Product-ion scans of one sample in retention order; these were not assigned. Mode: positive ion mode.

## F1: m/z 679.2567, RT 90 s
mz,Abundance [%]
658.139,5
646.941,4
606.830,3
543.496,5
542.011,5
532.573,3
504.983,4
467.163,4
461.976,7
461.443,4
451.654,5
383.133,4
373.939,5
369.303,3
367.127,5
366.145,39
366.102,5
365.132,100
365.070,3
350.953,4
338.110,13
337.106,70
337.059,4
337.002,5
292.979,3
285.069,5
260.090,4
211.098,3

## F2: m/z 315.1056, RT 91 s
mz,Abundance [%]
150.063,15
149.060,100
105.033,11

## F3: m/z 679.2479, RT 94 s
mz,Abundance [%]
650.575,3
637.151,3
576.560,3
576.172,3
571.090,3
547.032,2
538.175,3
535.508,3
464.974,3
435.852,3
431.030,3
367.146,5
366.135,21
365.135,100
365.060,3
358.813,3
340.845,3
339.069,3
338.109,15
337.106,69
320.070,2
308.833,3
271.055,4
243.101,4
227.101,3
177.982,3
139.038,4
105.028,2

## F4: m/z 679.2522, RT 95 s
mz,Abundance [%]
626.918,3
604.817,3
588.927,3
564.489,3
559.060,2
516.932,2
502.566,3
479.075,2
398.071,3
393.736,3
367.137,7
366.141,20
365.134,100
365.068,3
338.109,6
337.102,34
337.039,4
336.931,2
290.998,4
267.153,2
265.979,3
164.925,2
164.079,2
160.994,3

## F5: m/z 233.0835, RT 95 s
mz,Abundance [%]
228.959,26
218.073,24
216.025,28
216.007,29
215.022,75
214.998,21
209.945,54
209.065,100
119.002,28
105.031,27
84.958,26

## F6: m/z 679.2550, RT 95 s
mz,Abundance [%]
633.913,3
588.921,3
543.099,3
535.561,3
521.018,2
499.837,3
488.507,4
485.420,3
485.070,2
409.169,3
397.896,4
375.421,3
367.140,16
366.139,36
365.137,100
339.110,3
338.112,12
338.061,3
337.105,85
331.954,4
279.133,3
249.041,4
243.099,2
209.806,3
194.903,3
155.109,2
139.041,3
123.085,4

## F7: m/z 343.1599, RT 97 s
mz,Abundance [%]
341.265,4
331.210,3
318.898,3
310.017,3
295.058,3
291.083,2
277.097,4
274.015,3
269.070,2
265.018,3
256.004,3
248.973,2
237.013,2
227.131,3
226.042,3
208.027,4
164.079,20
163.075,100
163.034,4
163.019,3
139.037,3
130.059,2
124.040,3
110.071,3
106.037,3
105.032,18

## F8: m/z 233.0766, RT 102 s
mz,Abundance [%]
233.078,100
228.963,5
218.059,9
215.024,13
209.068,4
206.977,3
202.128,7
197.012,4
191.035,4
134.009,4
105.032,8
104.026,7

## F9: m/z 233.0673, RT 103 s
mz,Abundance [%]
218.068,100
215.016,70
213.983,26
209.206,30
208.977,26
197.008,26
191.060,30
188.922,56
186.091,44
181.011,32
178.998,36
167.024,32
165.988,29
164.913,38
158.932,26
105.035,56

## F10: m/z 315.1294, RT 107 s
mz,Abundance [%]
150.065,12
149.060,100
149.030,2
105.034,11

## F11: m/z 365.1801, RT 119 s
mz,Abundance [%]
365.179,100
363.163,9
352.882,11
347.166,51
319.106,9
319.056,11
315.077,8
309.026,11
305.031,9
294.745,8
290.883,9
285.046,10
275.081,9
274.094,9
273.049,9
269.088,9
243.905,7
243.102,18
207.051,9
204.123,8
201.054,9
192.887,9
167.075,11
155.074,11
150.977,9
150.141,11
142.935,12
120.085,9

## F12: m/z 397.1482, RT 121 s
mz,Abundance [%]
397.144,100
387.098,8
386.687,8
377.128,7
373.082,9
371.075,8
362.091,7
344.106,8
338.109,17
337.105,34
334.083,10
323.015,8
306.989,11
282.035,9
281.028,6
276.945,9
267.054,6
228.067,8
225.116,6
224.019,7
215.019,7
212.980,8
182.077,8
179.080,11
163.026,8
149.059,8
129.051,8
107.046,6

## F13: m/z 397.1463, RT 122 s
mz,Abundance [%]
395.399,26
390.108,28
388.813,38
383.101,31
379.212,23
352.062,32
345.127,25
337.106,59
320.132,26
267.160,25
254.942,21
236.002,30
235.096,100
234.091,35
229.038,29
223.097,33
223.028,24
221.963,22
221.060,26
191.054,26
187.069,23
185.038,23
179.001,26
167.068,21
158.995,23
153.053,34
152.048,33
105.033,27

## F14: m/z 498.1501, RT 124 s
mz,Abundance [%]
498.152,42
471.112,9
451.489,7
347.133,8
337.113,12
325.078,7
317.110,17
317.087,15
309.052,7
299.130,8
291.044,7
281.137,9
281.102,15
279.856,7
233.080,7
227.094,14
221.030,10
194.058,8
186.081,19
185.082,100
183.063,8
181.051,10
169.040,9
159.000,6
153.053,22
133.049,15
127.074,10
115.040,9

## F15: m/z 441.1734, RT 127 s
mz,Abundance [%]
441.174,100
439.227,12
391.104,13
381.109,8
377.192,11
360.088,10
352.971,7
349.131,7
341.081,7
338.827,10
326.980,13
314.100,8
313.096,7
295.932,8
290.051,8
289.045,11
285.068,7
241.010,8
240.071,15
237.110,8
233.074,16
215.020,9
197.012,12
175.144,7
160.989,14
152.984,8
146.062,8
136.072,9

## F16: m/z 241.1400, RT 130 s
mz,Abundance [%]
239.081,64
238.121,67
228.973,52
223.150,70
211.036,88
209.098,91
206.067,58
197.041,88
197.015,76
194.939,76
194.132,52
170.915,82
164.078,61
157.021,82
153.035,100
127.116,76
119.083,61
113.056,85
111.082,85

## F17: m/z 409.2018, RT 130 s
mz,Abundance [%]
409.204,100
397.155,11
394.194,6
394.124,7
391.198,39
385.081,6
380.914,7
343.194,7
334.845,6
327.111,8
326.912,7
324.848,6
317.196,9
297.056,6
287.083,7
276.122,8
255.074,14
246.990,8
243.072,7
238.104,9
238.079,6
211.099,8
197.055,9
192.019,7
179.071,6
167.072,6
145.021,7
137.026,9

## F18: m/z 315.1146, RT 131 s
mz,Abundance [%]
150.062,12
149.059,100
105.033,11

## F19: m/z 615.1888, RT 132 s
mz,Abundance [%]
339.116,4
338.107,15
337.105,100
301.074,13

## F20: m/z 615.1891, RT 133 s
mz,Abundance [%]
338.108,19
337.105,100
337.050,3
302.075,3
301.071,19

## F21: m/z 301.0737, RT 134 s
mz,Abundance [%]
301.071,100
280.254,13
278.101,11
276.904,10
271.077,13
266.177,11
265.190,11
259.201,12
258.022,9
249.114,13
247.083,9
240.008,8
229.030,18
228.030,8
219.006,8
207.140,12
197.075,9
189.001,8
188.008,8
183.186,8
169.098,10
168.091,8
165.990,11
165.129,9
149.108,16
148.123,11
126.960,9
124.072,9

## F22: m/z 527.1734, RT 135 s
mz,Abundance [%]
527.174,100
476.084,6
467.141,6
465.178,6
461.142,4
459.522,6
398.835,5
398.113,4
377.030,5
368.085,5
341.017,4
337.109,11
334.098,5
331.154,4
329.086,6
329.044,4
319.990,5
314.044,5
293.930,5
249.024,5
213.018,4
197.085,6
196.991,4
184.071,5
178.998,4
149.060,7
129.141,4
125.051,4

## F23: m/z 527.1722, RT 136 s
mz,Abundance [%]
527.170,100
490.988,8
473.520,13
470.037,9
468.172,12
467.151,7
447.509,9
441.874,9
434.654,10
428.989,8
427.030,7
413.046,7
403.136,13
402.026,10
396.139,8
366.152,10
363.097,11
344.969,9
341.012,9
337.105,20
296.929,9
283.116,11
236.143,9
222.083,9
221.080,16
182.933,8
157.022,7
134.925,7

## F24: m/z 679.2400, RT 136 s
mz,Abundance [%]
676.364,2
676.295,2
661.252,2
654.286,3
639.675,2
587.420,2
546.154,3
530.035,2
520.030,3
508.008,2
405.048,2
403.119,2
381.156,2
368.104,2
367.139,6
366.138,16
365.137,100
365.052,2
339.110,4
338.114,7
338.041,2
337.101,54
337.057,2
337.024,2
313.675,3
268.090,2
255.058,2
149.062,2

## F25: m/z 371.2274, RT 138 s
mz,Abundance [%]
371.230,100
369.127,39
353.224,4
353.178,5
350.107,4
328.192,4
324.845,4
301.966,4
299.074,5
294.871,4
285.053,4
283.149,5
280.156,4
273.041,4
265.161,7
240.156,4
239.144,4
221.144,17
205.085,6
181.048,5
177.113,66
164.067,5
161.136,7
149.050,5
143.093,4
133.087,64
89.060,54
89.019,5

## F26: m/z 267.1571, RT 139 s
mz,Abundance [%]
267.160,100
256.067,7
250.112,20
249.111,29
245.938,8
239.061,9
233.031,6
217.026,8
215.048,6
210.128,6
208.117,7
205.984,6
203.088,18
201.951,6
199.960,6
189.120,6
189.088,7
187.062,6
177.133,8
175.001,9
172.941,8
169.044,10
163.150,8
161.103,8
159.083,6
117.005,11
115.058,9
99.043,6

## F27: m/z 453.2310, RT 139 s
mz,Abundance [%]
453.234,100
435.217,25
419.085,7
409.160,7
389.125,7
363.092,7
337.215,7
336.066,6
329.083,6
326.156,7
325.113,6
297.079,8
281.136,7
271.090,6
255.167,6
246.037,7
216.035,7
214.917,6
207.055,6
172.956,6
161.061,7
152.041,6
150.056,6
140.072,6
125.061,9
123.048,13
119.049,6
107.048,6

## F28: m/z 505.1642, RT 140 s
mz,Abundance [%]
505.169,100
456.029,8
411.100,8
408.145,7
365.136,18
356.104,8
348.101,9
346.082,10
340.098,10
337.109,7
331.018,9
323.135,7
316.086,8
303.110,8
274.126,8
268.030,10
263.112,8
251.128,9
245.045,7
240.175,7
229.153,8
211.107,7
188.065,9
181.082,9
181.055,8
167.037,11
163.085,10
145.050,12

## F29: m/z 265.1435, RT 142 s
mz,Abundance [%]
265.140,100
249.107,14
247.244,12
247.172,26
247.131,15
247.089,13
224.098,12
221.133,19
206.135,44
206.063,25
200.943,18
197.013,22
196.075,24
193.090,26
185.988,16
185.051,15
183.076,13
182.898,15
179.023,17
178.996,26
172.956,15
172.069,15
167.089,19
159.068,14
139.075,16
124.038,15
121.058,21
107.087,17

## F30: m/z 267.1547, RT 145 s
mz,Abundance [%]
267.157,100
265.145,6
257.091,7
248.876,6
243.096,8
215.027,17
209.115,9
209.081,10
205.063,12
205.040,8
204.869,7
199.977,8
199.078,5
197.014,8
191.104,10
179.005,7
177.055,15
168.089,5
140.995,8
117.093,9
104.044,7
99.001,7

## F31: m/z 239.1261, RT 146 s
mz,Abundance [%]
239.125,100
226.058,5
221.075,7
207.102,7
207.021,10
193.011,6
189.009,9
180.106,7
164.078,6
163.076,17
139.075,9
133.858,6
105.035,6
84.080,7

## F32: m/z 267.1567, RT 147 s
mz,Abundance [%]
267.158,100
264.980,3
263.046,2
257.049,2
255.058,2
250.122,2
249.140,7
249.114,11
241.086,2
237.109,2
231.122,2
231.063,2
229.065,2
225.139,3
222.113,2
202.014,2
199.934,2
195.060,3
181.073,3
179.105,2
157.070,4
150.056,2
149.098,3
125.043,2
120.085,3
105.033,2
88.034,3
85.099,2

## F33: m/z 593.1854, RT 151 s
mz,Abundance [%]
593.190,100
582.486,10
535.651,11
439.130,9
434.658,12
398.733,8
396.052,8
365.132,30
365.089,12
338.103,8
337.109,40
333.103,9
305.030,14
303.116,10
303.090,10
299.094,8
296.033,9
283.152,20
281.137,10
277.105,16
265.102,8
251.073,11
239.017,10
234.107,8
208.057,10
205.065,10
181.043,9
137.059,39

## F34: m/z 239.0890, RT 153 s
mz,Abundance [%]
239.089,100
235.083,7
234.960,2
234.040,2
233.062,3
232.985,2
221.154,4
217.076,6
215.054,2
213.105,2
208.064,4
199.061,2
198.063,2
177.148,2
169.010,2
163.069,3
139.019,2
111.060,3

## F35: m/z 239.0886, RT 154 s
mz,Abundance [%]
239.087,100
235.035,6
234.118,5
231.965,4
223.130,6
215.063,9
205.124,13
198.017,5
163.079,11
153.090,5
153.053,8
137.964,4
129.056,6
127.036,7
105.032,6
101.059,6
89.060,5
81.071,6
80.057,6

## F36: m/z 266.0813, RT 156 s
mz,Abundance [%]
266.084,100
257.071,8
253.124,8
250.094,10
237.106,16
236.080,25
221.055,9
215.075,17
211.082,11
209.105,10
207.096,27
200.075,12
199.077,8
191.093,15
188.073,11
177.003,13
169.098,8
168.068,10
152.071,11
150.067,8
147.088,9
144.060,9
143.083,10
129.068,14
116.985,9
105.036,14
95.047,15
82.072,9

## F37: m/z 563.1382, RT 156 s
mz,Abundance [%]
563.143,100
561.176,9
555.518,8
543.285,14
527.079,9
523.269,10
455.073,8
395.182,9
370.810,12
365.144,18
351.182,8
338.108,15
337.105,69
325.107,11
318.141,9
307.108,8
281.131,8
267.152,18
257.038,8
249.052,9
234.165,8
231.109,8
205.044,8
187.051,9
186.076,8
181.053,11
181.001,8
160.069,8

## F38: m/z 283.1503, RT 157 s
mz,Abundance [%]
283.150,100
281.143,14
265.133,12
265.101,4
261.070,4
253.056,7
252.130,12
252.068,4
251.126,73
251.096,12
247.242,4
207.106,4
197.014,9
183.102,5
181.054,4
177.120,5
167.102,6
156.013,27
151.076,4
149.052,10
130.017,8
123.038,4
123.024,5
117.052,4
111.078,6
105.035,5
98.974,5
92.051,11

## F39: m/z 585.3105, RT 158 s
mz,Abundance [%]
585.315,100
568.316,21
567.301,35
562.112,8
541.262,13
491.130,9
483.226,7
481.069,8
443.156,14
427.040,9
404.942,9
399.123,9
366.159,10
348.084,11
339.134,16
338.127,8
337.107,31
307.152,8
267.158,37
265.115,11
256.043,8
239.096,9
227.057,7
205.088,9
200.132,9
198.045,7
193.044,10
121.105,8

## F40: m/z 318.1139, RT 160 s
mz,Abundance [%]
318.114,23
301.116,10
297.056,10
287.118,8
285.093,9
283.057,11
266.117,8
264.113,9
253.071,11
249.075,8
245.090,17
237.091,17
237.053,9
234.036,8
214.085,9
201.054,8
199.075,8
189.009,8
182.029,8
181.047,13
167.074,11
150.063,66
149.059,100
114.953,8
105.034,12
101.056,11
98.974,14
84.083,11

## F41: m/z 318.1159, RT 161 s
mz,Abundance [%]
316.162,11
316.134,11
315.077,8
314.108,8
313.067,10
306.076,10
305.094,27
296.095,9
280.078,7
275.943,7
273.102,7
260.145,7
257.076,7
249.106,10
239.071,9
229.080,15
225.071,7
219.059,9
192.007,7
170.075,7
167.110,9
166.070,7
150.063,100
149.061,47
119.860,9
116.985,7
107.054,8
98.970,10

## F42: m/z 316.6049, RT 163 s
mz,Abundance [%]
305.097,7
249.118,2
181.050,4
167.070,2
150.063,11
149.060,100
105.033,16

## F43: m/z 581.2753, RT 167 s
mz,Abundance [%]
579.299,3
338.107,3
337.104,16
268.159,16
267.157,100
265.139,6

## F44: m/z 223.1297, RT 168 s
mz,Abundance [%]
223.133,100
215.022,5
212.923,4
211.988,4
208.035,4
206.129,4
197.013,6
191.058,5
189.128,6
175.029,4
164.074,6
155.034,5
145.103,5
136.924,6
135.115,8
105.033,4

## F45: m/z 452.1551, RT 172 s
mz,Abundance [%]
450.199,8
416.128,9
388.122,7
366.967,7
337.100,10
333.160,7
306.092,7
295.964,7
283.116,7
281.136,7
279.074,8
268.081,52
268.048,7
250.069,8
245.951,6
242.988,9
233.072,8
223.001,8
205.053,8
197.010,7
186.081,18
185.081,100
167.079,8
153.056,26
141.056,13
134.071,7
121.010,6
106.026,6

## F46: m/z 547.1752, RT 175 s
mz,Abundance [%]
547.174,17
537.507,7
529.183,6
501.702,5
498.503,7
479.495,4
434.529,7
416.137,5
406.105,6
393.156,5
389.103,5
343.091,5
338.111,23
337.104,100
336.065,5
325.132,5
321.170,7
314.107,5
252.095,5
248.098,5
234.089,7
233.082,14
231.094,5
209.157,4
168.066,5
167.067,5
151.076,5
89.058,6

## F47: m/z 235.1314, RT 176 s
mz,Abundance [%]
235.130,100
233.080,12
223.090,4
219.093,7
219.057,6
218.123,6
217.084,13
211.059,7
207.085,8
205.079,8
201.131,7
193.923,5
188.093,8
173.055,7
171.103,6
160.051,7
150.975,6
145.070,14
143.005,7
132.058,7
124.046,7
123.042,6
105.033,6
101.059,6
97.064,6
91.052,8
82.071,7

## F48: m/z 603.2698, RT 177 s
mz,Abundance [%]
433.177,6
419.162,2
417.166,5
416.168,15
416.119,2
415.163,100
281.093,4
264.086,7
263.081,38
246.073,2
245.069,29
228.063,2
227.061,12
209.047,3
181.052,4

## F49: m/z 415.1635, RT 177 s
mz,Abundance [%]
415.165,100
413.216,5
380.150,4
322.091,6
319.123,4
316.873,4
290.097,5
281.087,10
264.082,7
263.080,93
245.070,77
227.058,32
223.177,4
223.071,5
213.043,4
209.047,11
207.044,5
201.038,6
192.012,4
191.042,5
189.038,8
183.032,7
181.062,5
167.131,4
143.103,4
139.106,4
115.061,5
86.097,5

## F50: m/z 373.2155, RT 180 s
mz,Abundance [%]
371.218,12
362.713,7
309.106,12
279.080,7
275.100,7
263.058,7
250.061,7
240.744,8
232.131,7
213.177,10
212.167,8
211.168,100
210.120,7
194.167,15
193.160,30
188.102,11
182.093,9
179.068,11
178.115,11
166.089,21
157.058,8
149.060,31
144.076,17
137.061,15
135.119,17
133.085,24
95.089,6
89.058,34

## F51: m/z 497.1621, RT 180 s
mz,Abundance [%]
497.162,100
454.173,6
413.105,6
338.111,6
337.096,9
318.174,8
317.182,6
317.102,6
281.155,17
281.106,6
268.163,7
268.099,6
250.088,6
235.110,5
209.081,7
205.053,5
169.047,5
167.032,7
165.092,7
157.016,6
153.023,6
151.075,9
151.042,12
133.060,6
133.026,8
108.052,6
107.048,21
95.047,5

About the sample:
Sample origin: Homo sapiens
MS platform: maXis
Preparation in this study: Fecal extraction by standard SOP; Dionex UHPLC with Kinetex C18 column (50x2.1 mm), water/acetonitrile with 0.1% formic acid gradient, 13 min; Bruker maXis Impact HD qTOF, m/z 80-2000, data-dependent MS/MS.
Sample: material: feces
Project: Danone fermentation study
Keywords: fecal, fermentation, fermented foods
